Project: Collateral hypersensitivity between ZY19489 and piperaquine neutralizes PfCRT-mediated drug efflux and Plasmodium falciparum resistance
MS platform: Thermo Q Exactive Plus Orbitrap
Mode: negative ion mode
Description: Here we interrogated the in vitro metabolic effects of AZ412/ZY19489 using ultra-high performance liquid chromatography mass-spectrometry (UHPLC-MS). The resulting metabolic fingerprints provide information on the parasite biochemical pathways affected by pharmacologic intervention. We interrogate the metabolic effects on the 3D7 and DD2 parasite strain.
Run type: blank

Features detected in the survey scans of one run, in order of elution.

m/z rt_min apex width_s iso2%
425.267 21.95 1.1e5 5 -
500.371 21.95 9.9e4 11 -
478.318 21.96 1.0e5 6 -
379.297 21.97 1.0e5 8 -
378.248 21.97 7.7e4 5 -
417.349 21.97 6.2e4 6 -
339.302 21.98 2.8e5 7 -
568.507 21.98 2.6e5 16 -
492.407 21.98 2.2e5 13 -
339.291 21.98 1.3e5 6 -
507.344 21.98 1.2e5 8 -
499.340 21.98 8.6e4 7 -
324.255 21.99 1.2e5 7 -
356.281 21.99 6.2e4 9 -
397.344 21.99 5.9e4 17 -
337.237 22.00 1.9e5 9 -
316.255 22.00 1.2e5 9 -
360.262 22.00 7.3e4 8 -
483.345 22.01 4.7e5 7 -
495.379 22.01 3.9e5 6 -
519.400 22.01 3.3e5 6 -
518.404 22.01 1.6e5 6 -
509.363 22.01 1.5e5 7 -
361.258 22.01 1.4e5 8 -
745.651 22.01 9.0e4 5 -
561.447 22.01 7.4e4 6 -
827.759 22.01 6.8e4 4 -
474.397 22.02 4.0e5 5 -
428.314 22.02 2.2e5 7 -
606.450 22.02 5.5e4 7 -
397.381 22.03 1.5e5 7 -
459.337 22.03 1.4e5 6 25
412.308 22.03 9.5e4 16 -
416.302 22.03 7.7e4 7 -
449.352 22.03 6.4e4 8 -
423.360 22.03 6.4e4 6 -
511.412 22.03 5.6e4 23 -
433.357 22.04 2.4e5 8 27
443.386 22.04 2.3e5 9 -
460.377 22.04 1.1e5 8 -
425.259 22.06 1.3e5 5 -
459.324 22.07 9.7e4 7 -
359.292 22.08 1.3e5 20 -
459.397 22.08 7.2e4 8 -
537.465 22.08 5.5e4 17 -
596.575 22.09 1.6e5 8 -
447.362 22.09 9.4e4 6 -
496.376 22.09 6.4e4 6 -
541.459 22.09 5.6e4 9 -
427.319 22.10 1.5e5 15 17
340.250 22.11 8.7e4 14 -
529.342 22.11 6.1e4 7 -
431.342 22.12 1.7e5 9 30
395.365 22.12 8.3e4 10 -
458.361 22.12 6.4e4 10 -
465.347 22.12 5.7e4 7 -
470.397 22.13 2.0e5 8 -
297.244 22.13 1.6e5 7 -
408.313 22.13 1.1e5 7 -
469.285 22.14 5.9e4 6 -
382.297 22.15 4.7e5 6 -
554.491 22.15 2.2e5 17 -
311.296 22.15 5.4e4 21 -
521.397 22.18 1.9e5 7 -
552.476 22.18 1.8e5 16 -
538.460 22.18 6.8e4 11 -
614.513 22.18 6.0e4 13 -
340.286 22.18 5.7e4 9 -
381.350 22.18 5.5e4 11 -
469.402 22.19 3.5e5 6 -
346.240 22.19 1.4e5 6 -
528.476 22.20 1.8e5 11 -
477.311 22.20 6.8e4 6 -
501.356 22.21 1.9e5 6 -
537.392 22.21 1.5e5 10 -
406.345 22.21 8.6e4 10 -
327.255 22.22 1.9e5 15 -
476.280 22.22 1.1e5 7 -
500.324 22.22 1.1e5 6 -
351.222 22.23 2.3e5 6 -
415.355 22.23 1.7e5 13 -
553.479 22.23 6.3e4 15 -
485.361 22.24 4.5e5 7 -
455.350 22.24 3.4e5 8 -
481.402 22.24 2.7e5 8 -
348.219 22.24 6.3e4 9 -
431.305 22.24 5.6e4 9 -
470.434 22.26 6.2e4 7 -
299.260 22.29 9.9e4 5 -
539.443 22.29 6.5e4 11 -
336.255 22.29 6.2e4 7 -
338.271 22.30 2.3e5 6 -
321.211 22.31 4.2e5 5 -
526.459 22.31 2.2e5 8 -
478.391 22.32 1.6e5 8 -
498.355 22.32 1.5e5 6 -
472.413 22.32 7.3e4 8 -
492.406 22.33 4.2e5 8 14
523.379 22.33 4.0e5 6 -
877.771 22.33 2.6e5 5 21
